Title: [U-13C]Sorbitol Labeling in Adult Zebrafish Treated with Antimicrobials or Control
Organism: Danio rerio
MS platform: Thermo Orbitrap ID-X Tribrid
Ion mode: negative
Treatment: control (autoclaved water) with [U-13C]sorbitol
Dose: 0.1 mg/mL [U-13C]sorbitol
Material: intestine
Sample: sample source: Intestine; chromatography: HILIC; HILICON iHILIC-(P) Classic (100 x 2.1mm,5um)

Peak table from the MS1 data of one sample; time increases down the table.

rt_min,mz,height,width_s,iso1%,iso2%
2.05,531.357,2.0e4,12,-,-
2.05,267.090,1.9e4,5,-,-
2.05,599.320,1.9e4,7,-,-
2.05,306.138,1.6e4,13,-,-
2.05,530.910,1.5e4,13,-,-
2.05,239.129,1.0e4,3,-,-
2.05,79.958,8.1e3,6,-,-
2.05,137.024,7.6e3,10,-,-
2.05,173.424,3.7e4,14,-,-
2.05,546.319,1.7e4,6,-,-
2.05,528.271,1.4e4,6,-,-
2.05,476.232,1.4e4,12,-,-
2.05,242.042,1.3e4,9,-,-
2.05,506.324,1.2e4,14,-,-
2.05,159.102,1.2e4,11,-,-
2.05,201.124,1.1e4,6,-,-
2.05,250.092,9.4e3,3,-,-
2.05,517.300,9.1e3,3,-,-
2.05,105.019,8.8e3,8,-,-
2.05,473.257,8.8e3,10,-,-
2.05,199.134,7.3e3,4,-,-
2.05,493.245,7.0e3,4,-,-
2.05,441.215,5.9e3,5,-,-
2.06,548.298,5.9e4,18,19,-
2.06,790.539,3.8e4,12,-,-
2.06,532.341,2.2e4,9,-,-
2.06,325.129,1.9e4,13,-,-
2.06,334.133,1.8e4,8,-,-
2.06,83.025,1.1e4,14,-,-
2.06,314.107,1.0e4,9,-,-
2.06,361.151,9.7e3,4,-,-
2.07,346.169,1.9e4,12,-,-
2.07,320.154,1.5e4,9,-,-
2.07,75.009,9.5e3,19,-,-
2.07,345.157,9.0e3,6,-,-
2.07,68.996,7.2e3,5,-,-
2.07,349.002,6.8e3,6,-,-
2.08,516.291,7.6e4,17,-,-
2.08,173.423,3.4e4,8,-,-
2.08,389.291,2.9e4,27,29,-
2.08,515.268,2.6e4,13,-,-
2.08,427.179,2.2e4,7,-,-
2.08,173.082,1.4e4,19,-,-
2.08,153.473,1.4e4,6,-,-
2.08,539.324,1.2e4,11,-,-
2.08,424.216,1.0e4,5,-,-
2.08,362.237,9.9e3,10,-,-
2.08,432.206,9.2e3,15,-,-
2.08,169.017,8.3e3,4,-,-
2.08,776.525,8.3e3,3,-,-
2.08,298.156,6.2e3,13,-,-
2.08,512.268,1.9e4,9,-,-
2.08,180.033,1.7e4,5,-,-
2.08,156.005,1.5e4,7,-,-
2.08,316.187,9.4e3,9,-,-
2.08,748.528,9.0e3,5,-,-
2.08,80.965,8.6e3,4,-,-
2.08,167.071,7.6e3,13,-,-
2.08,165.019,7.3e3,3,-,-
2.08,366.195,6.9e3,5,-,-
2.09,248.973,4.2e4,20,-,-
2.09,501.289,2.9e4,13,-,-
2.09,118.992,1.7e4,13,-,-
2.09,121.031,1.6e4,7,-,-
2.09,121.039,1.5e4,6,-,-
2.09,155.071,9.6e3,20,-,-
2.09,128.010,5.1e3,3,-,-
2.10,151.043,5.1e4,5,-,-
2.10,500.285,3.4e4,17,-,-
2.10,103.040,2.8e4,12,-,-
2.10,159.066,2.3e4,5,-,-
2.10,404.174,1.6e4,11,-,-
2.10,788.523,1.5e4,11,64,-
2.10,78.919,8.3e3,5,-,-
2.10,787.513,8.0e3,4,-,-
2.10,206.997,7.2e3,6,-,-
2.10,277.217,5.9e3,3,-,-
2.10,360.185,4.8e3,3,-,-
2.10,791.542,2.1e4,12,-,-
2.10,352.213,8.3e3,7,-,-
2.10,330.138,8.1e3,3,-,-
2.11,766.538,1.4e4,4,-,-
2.11,747.516,1.4e4,5,-,-
2.11,244.053,1.3e4,9,-,-
2.11,233.154,1.3e4,4,-,-
2.11,348.185,1.1e4,16,-,-
2.11,391.198,7.8e3,2,-,-
2.11,737.494,7.2e3,10,-,-
2.11,165.092,6.9e3,4,-,-
2.11,263.140,6.9e3,2,-,-
2.12,764.522,2.2e4,12,50,-
2.12,115.076,2.1e4,5,-,-
2.12,180.033,1.8e4,3,-,-
2.12,211.061,1.5e4,10,-,-
2.12,96.960,1.2e4,2,-,-
2.12,241.217,8.6e3,2,-,-
2.12,302.052,5.6e3,3,-,-
2.12,151.043,5.3e4,5,-,-
2.12,142.020,2.2e4,9,-,-
2.12,78.959,2.0e4,3,-,-
2.12,131.071,1.1e4,11,-,-
2.12,145.087,1.0e4,5,-,-
2.12,444.198,7.7e3,3,-,-
2.12,116.035,7.0e3,5,-,-
2.12,265.094,6.6e3,10,-,-
2.12,408.221,6.5e3,4,-,-
2.13,746.513,2.8e4,8,-,-
2.13,742.539,1.6e4,5,-,-
2.13,272.096,1.5e4,5,-,-
2.13,136.991,1.2e4,9,-,-
2.13,384.185,1.2e4,6,-,-
2.14,762.507,9.8e4,11,49,-
2.14,117.056,2.3e4,21,-,-
2.14,117.929,2.1e4,3,-,-
2.14,531.234,1.6e4,8,-,-
2.14,201.113,9.9e3,17,-,-
2.14,235.083,4.4e3,3,-,-
2.14,496.273,1.3e4,2,-,-
2.14,776.523,1.1e4,3,-,-
2.14,358.133,6.7e3,8,-,-
2.14,479.297,6.2e3,5,-,-
2.14,80.975,6.2e3,8,-,-
2.14,468.243,5.8e3,2,-,-
2.14,166.052,5.7e3,4,-,-
2.14,109.041,4.2e3,8,-,-
2.15,130.059,8.5e3,12,-,-
2.15,258.146,5.6e3,2,-,-
2.15,165.019,4.4e3,3,-,-
2.16,171.102,4.3e4,16,-,-
2.16,531.368,1.7e4,7,-,-
2.16,786.508,1.5e4,10,-,-
2.16,128.035,1.3e4,6,-,-
2.16,93.034,8.7e3,8,-,-
2.16,316.187,7.9e3,6,-,-
2.16,244.965,5.9e3,3,-,-
2.16,146.025,1.6e4,12,-,-
2.16,87.009,1.6e4,6,-,-
2.16,530.914,9.2e3,4,-,-
2.16,413.182,4.2e3,4,-,-
2.17,112.051,2.3e4,27,-,-
2.17,199.097,1.2e4,16,-,-
2.17,531.382,1.1e4,5,-,-
2.17,169.017,1.0e4,5,-,-
2.17,307.166,7.0e3,3,-,-
2.17,175.097,5.5e3,8,-,-
2.18,736.492,2.1e4,9,-,-
2.18,201.025,1.9e4,11,-,-
2.18,517.300,1.6e4,5,-,-
2.18,738.507,1.2e4,5,-,-
2.18,496.267,1.0e4,2,-,-
2.18,288.054,7.7e3,11,-,-
2.18,530.780,7.1e3,3,-,-
2.18,118.927,6.6e3,8,-,-
2.18,199.134,6.4e3,6,-,-
2.18,277.217,5.5e3,7,-,-
2.19,243.009,3.2e4,7,-,-
2.19,156.991,2.1e4,13,-,-
2.19,121.031,2.0e4,3,-,-
2.19,147.030,1.4e4,10,-,-
2.19,199.170,1.1e4,7,-,-
2.19,213.015,6.9e3,2,-,-
2.19,397.113,4.7e3,6,-,-
2.19,217.119,1.2e4,6,-,-
2.19,199.061,7.6e3,5,-,-
2.19,105.019,7.3e3,8,-,-
2.19,524.277,6.9e3,9,-,-
2.19,99.020,6.8e3,8,-,-
2.19,191.108,6.8e3,5,-,-
2.19,99.045,5.4e3,3,-,-
2.20,182.988,1.5e5,22,-,-
2.20,179.046,1.6e4,8,-,-
2.20,158.939,1.0e4,8,-,-
2.20,483.115,8.9e3,8,-,-
2.20,169.087,7.1e3,10,-,-
2.20,399.148,5.3e3,2,-,-
2.21,527.305,3.5e4,6,45,-
2.21,396.348,1.1e4,10,-,-
2.21,259.088,9.9e3,2,-,-
2.21,175.024,9.9e3,8,-,-
2.21,155.083,7.2e3,4,-,-
2.21,280.086,6.6e3,3,-,-
2.21,241.144,6.4e3,3,-,-
2.21,124.007,5.5e3,5,-,-
2.21,288.156,1.2e4,8,-,-
2.21,99.926,8.8e3,10,-,-
2.21,531.074,8.2e3,6,-,-
2.21,298.112,6.1e3,4,-,-
2.21,208.065,5.8e3,5,-,-
2.22,151.043,5.3e4,3,-,-
2.22,121.031,1.8e4,4,-,-
2.22,714.507,1.5e4,8,-,-
2.22,105.970,1.5e4,8,-,-
2.22,187.109,1.1e4,4,-,-
2.22,577.373,1.0e4,8,-,-
2.22,277.156,8.1e3,5,-,-
2.22,116.035,6.8e3,3,-,-
2.22,376.179,6.6e3,3,-,-
2.22,444.198,5.2e3,4,-,-
2.22,98.025,4.9e3,3,-,-
2.22,185.118,4.0e3,4,-,-
2.23,270.101,2.8e4,22,-,-
2.23,417.322,2.5e4,16,-,-
2.23,145.050,2.4e4,10,-,-
2.23,131.035,2.1e4,13,-,-
2.23,241.217,9.3e3,5,-,-
2.23,127.015,7.1e3,9,-,-
2.23,201.124,5.6e3,3,-,-
2.23,349.054,4.7e3,3,-,-
2.24,283.264,8.5e4,28,-,-
2.24,240.969,1.3e4,19,-,-
2.24,332.183,8.2e3,10,-,-
2.24,549.301,7.7e3,3,-,-
2.24,443.229,7.6e3,7,-,-
2.24,357.214,7.2e3,2,-,-
2.24,441.224,7.2e3,4,-,-
2.24,193.083,5.8e3,3,-,-
2.24,174.995,5.6e3,3,-,-
2.24,183.992,5.4e3,4,-,-
2.24,121.041,5.3e3,3,-,-
2.24,529.320,1.9e4,4,-,-
2.24,180.033,1.5e4,3,-,-
2.24,747.516,8.0e3,3,-,-
2.24,415.179,7.8e3,4,-,-
2.24,277.021,4.7e3,4,-,-
2.25,311.169,7.3e4,19,24,-
2.25,151.043,4.8e4,2,-,-
2.25,94.981,1.4e4,3,-,-
2.25,183.102,9.9e3,4,-,-
2.25,221.154,7.9e3,4,-,-
2.25,473.257,6.8e3,3,-,-
2.25,211.097,6.6e3,7,-,-
2.26,269.041,6.6e4,6,-,-
2.26,203.002,2.9e4,4,-,-
2.26,143.071,2.8e4,23,-,-
2.26,379.061,9.8e3,3,-,-
2.26,85.029,8.7e3,5,-,-
2.26,88.040,8.3e3,4,-,-
2.26,154.087,7.5e3,6,-,-
2.26,196.025,7.1e3,2,-,-
2.26,242.966,6.5e3,8,-,-
2.26,137.024,5.8e3,5,-,-
2.26,157.087,3.8e4,6,-,-
2.26,129.019,3.3e4,5,-,-
2.26,621.401,2.3e4,3,-,-
2.26,119.038,2.0e4,2,-,-
2.26,173.118,1.6e4,6,-,-
2.26,799.597,1.4e4,3,58,-
2.26,518.314,1.3e4,3,-,-
2.26,378.195,1.1e4,3,-,-
2.27,336.148,6.9e4,5,-,-
2.27,290.106,4.5e4,2,-,-
2.27,242.176,4.0e4,1,-,-
2.32,202.079,1.9e4,16,-,-
2.32,205.035,9.4e4,2,-,-
2.33,243.171,4.7e4,2,-,-
2.33,506.325,4.7e4,2,-,-
2.34,296.082,2.9e4,3,-,-
2.34,301.104,2.5e4,2,-,-
2.34,296.096,2.2e4,2,-,-
2.34,173.118,1.7e4,3,-,-
2.34,447.311,1.5e4,2,-,-
2.34,356.103,1.0e5,2,-,-
2.34,229.037,2.6e4,3,-,-
2.34,173.082,1.9e4,2,-,-
2.34,281.248,1.9e4,8,-,-
2.34,189.113,1.4e4,3,-,-
2.34,388.125,1.3e4,3,-,-
2.34,362.127,9.4e3,2,-,-
2.35,250.093,2.4e4,3,-,-
2.35,125.900,2.2e4,5,-,-
2.35,99.009,1.4e4,4,-,-
2.35,460.184,1.3e4,2,-,-
2.35,227.092,1.3e4,3,-,-
2.35,319.122,1.1e4,3,-,-
2.35,284.267,1.0e4,3,-,-
2.35,535.313,1.0e4,3,-,-
2.35,328.162,5.7e3,3,-,-
2.36,325.129,9.6e4,4,17,-
2.36,482.316,2.0e4,4,-,-
2.36,157.050,1.1e4,2,-,-
2.36,300.193,1.0e4,3,-,-
2.36,261.128,2.2e4,4,-,-
2.36,327.233,1.9e4,10,-,-
2.36,311.168,8.4e3,6,-,-
2.36,355.100,7.0e3,5,-,-
2.37,496.268,4.9e4,4,31,-
2.37,180.033,3.4e4,3,-,-
2.37,613.302,2.7e4,6,-,-
2.37,263.140,2.4e4,5,18,-
2.37,159.102,2.3e4,5,-,-
2.37,124.052,1.0e4,3,-,-
2.37,412.216,7.8e3,2,-,-
2.37,263.003,6.5e3,3,-,-
2.37,705.316,6.5e3,3,-,-
2.37,199.097,6.3e3,2,-,-
2.37,203.092,5.6e3,5,-,-
2.37,396.348,5.4e3,8,-,-
2.37,158.939,5.2e3,7,-,-
2.37,360.312,5.1e3,6,-,-
2.37,129.092,4.9e3,9,-,-
2.37,155.071,4.7e3,4,-,-
2.37,550.292,4.4e3,3,-,-
2.38,146.025,1.0e4,16,-,-
2.38,460.284,8.2e3,4,-,-
2.38,88.004,7.0e3,2,-,-
2.38,98.025,6.0e3,4,-,-
2.38,340.224,5.8e3,4,-,-
2.38,114.019,5.7e3,4,-,-
2.38,185.082,4.2e4,8,-,-
2.38,145.014,2.3e4,5,-,-
2.38,171.102,9.9e3,6,-,-
2.38,200.129,9.6e3,3,-,-
2.38,134.865,8.0e3,6,-,-
2.38,280.086,7.8e3,4,-,-
2.38,301.217,5.8e3,3,-,-
2.38,561.311,4.6e3,4,-,-
2.39,115.040,4.8e4,4,-,-
2.39,132.868,1.2e4,5,-,-
2.39,356.171,1.1e4,8,-,-
2.39,614.306,9.7e3,5,-,-
2.39,169.087,6.5e3,4,-,-
2.39,206.013,4.8e3,3,-,-
2.39,71.014,4.0e3,4,-,-
2.40,293.175,2.6e4,16,-,-
2.40,145.050,2.4e4,7,-,-
2.40,463.234,6.0e3,7,-,-
2.40,227.201,5.9e3,7,-,-
2.40,116.035,4.1e3,6,-,-
2.41,339.066,2.8e4,5,20,-
2.41,335.038,1.7e4,4,-,-
2.41,206.082,8.1e3,6,-,-
2.41,101.061,6.4e3,3,-,-
2.41,531.377,6.3e3,3,-,-
2.41,199.170,5.9e3,5,-,-
2.41,154.087,5.7e3,14,-,-
2.41,328.236,4.8e3,6,-,-
2.41,330.203,2.7e4,12,22,-
2.41,341.161,7.2e3,4,-,-
2.41,265.094,5.1e3,7,-,-
2.42,256.236,1.2e4,14,-,-
2.42,143.108,1.1e4,16,-,-
2.42,382.190,5.8e3,6,-,-
2.42,130.673,5.6e3,5,-,-
2.43,229.156,6.5e4,8,12,-
2.43,232.028,1.9e4,5,-,-
2.43,517.294,9.2e3,6,-,-
2.43,482.317,7.3e3,4,-,-
2.44,129.021,1.0e4,4,-,-
2.44,283.264,3.7e4,18,-,-
2.44,128.573,1.2e4,6,-,-
2.44,236.059,6.4e3,5,-,-
2.44,308.100,6.2e3,5,-,-
2.44,136.863,4.7e3,4,-,-
2.44,267.089,4.7e3,3,-,-
2.45,162.982,3.2e4,15,-,-
2.45,247.028,3.1e4,5,16,-
2.45,172.098,1.8e4,5,-,-
2.45,364.188,1.4e4,10,-,-
2.45,513.272,6.6e3,8,-,-
2.45,311.092,6.1e3,4,-,-
2.45,272.036,5.9e3,5,-,-
2.45,225.069,4.4e3,5,-,-
2.46,255.233,7.3e4,88,-,-
2.46,85.029,5.8e4,4,-,-
2.46,596.287,1.3e4,6,-,-
2.46,281.575,1.0e4,3,-,-
2.46,128.571,8.3e3,8,-,-
2.46,286.177,7.9e3,6,-,-
2.46,127.015,6.3e3,8,-,-
2.46,141.019,5.7e3,4,-,-
2.46,495.260,5.0e3,10,-,-
2.47,220.028,9.4e3,6,-,-
2.47,173.424,8.4e3,4,-,-
2.47,147.030,4.7e3,6,-,-
2.47,270.101,1.4e4,140,-,-
2.47,314.208,1.2e4,11,25,-
2.47,253.017,6.4e3,4,-,-
2.47,386.200,4.7e3,7,-,-
2.47,383.171,4.0e3,6,-,-
2.48,316.166,1.2e4,8,-,-
2.48,193.087,7.9e3,6,-,-
2.48,179.035,5.3e3,5,-,-
2.49,217.017,2.8e4,5,-,-
2.49,248.973,1.4e4,25,-,-
2.49,389.291,1.3e4,17,-,-
2.49,300.054,4.2e3,7,-,-
2.50,519.260,8.4e3,10,27,-
2.50,159.066,7.6e3,15,-,-
2.50,112.987,6.6e3,6,-,-
2.50,407.102,7.4e4,6,19,4
2.50,161.082,8.1e3,7,-,-
2.51,467.301,3.3e4,7,23,6
2.51,248.096,1.7e4,16,12,-
2.51,180.030,1.1e4,10,-,-
2.51,380.175,7.8e3,7,-,-
2.51,398.164,4.1e3,5,-,-
2.52,407.280,4.4e4,8,25,-
2.52,570.347,6.3e3,7,-,-
2.53,131.071,2.6e4,10,-,-
2.53,257.990,1.5e4,6,-,-
